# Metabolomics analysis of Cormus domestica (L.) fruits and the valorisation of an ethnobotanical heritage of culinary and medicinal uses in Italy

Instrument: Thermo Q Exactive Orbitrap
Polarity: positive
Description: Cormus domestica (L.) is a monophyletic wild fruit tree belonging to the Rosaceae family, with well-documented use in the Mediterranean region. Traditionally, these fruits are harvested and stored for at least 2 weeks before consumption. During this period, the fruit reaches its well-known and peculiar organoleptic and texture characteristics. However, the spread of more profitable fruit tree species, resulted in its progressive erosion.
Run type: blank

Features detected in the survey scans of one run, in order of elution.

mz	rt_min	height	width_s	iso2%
236.907	13.16	6.7e5	5	-
209.114	13.16	5.9e5	5	-
203.993	13.16	5.9e5	13	-
102.099	13.17	2.2e6	124	-
172.987	13.17	2.2e6	5	-
193.008	13.17	1.6e6	8	-
289.880	13.17	1.0e6	6	-
157.988	13.17	7.8e5	4	-
130.122	13.17	7.5e5	6	-
372.828	13.17	7.2e5	3	-
372.319	13.17	6.0e5	2	-
388.341	13.17	5.8e5	5	-
146.003	13.17	2.4e6	8	-
152.005	13.17	2.3e6	10	-
135.023	13.17	2.2e6	8	-
304.893	13.17	1.8e6	7	-
160.982	13.17	1.2e6	8	-
306.890	13.17	1.1e6	5	-
224.034	13.17	9.9e5	9	-
97.968	13.17	9.1e5	6	-
200.945	13.17	7.3e5	6	-
280.926	13.17	4.8e5	3	-
310.914	13.18	2.4e6	4	-
139.963	13.18	2.3e6	8	-
294.942	13.18	2.1e6	6	-
230.889	13.18	1.3e6	6	-
316.913	13.18	7.5e5	4	-
178.029	13.18	6.9e5	6	-
430.243	13.18	4.7e5	2	-
148.974	13.18	1.3e6	12	-
168.919	13.18	1.2e6	5	-
121.044	13.18	8.6e5	5	-
217.143	13.18	7.2e5	9	-
287.887	13.18	5.4e5	3	-
311.257	13.18	5.4e5	4	-
120.994	13.19	2.0e6	15	-
142.959	13.19	1.1e6	5	-
182.995	13.19	1.0e6	8	-
308.889	13.19	6.5e5	5	-
201.979	13.19	6.0e5	4	-
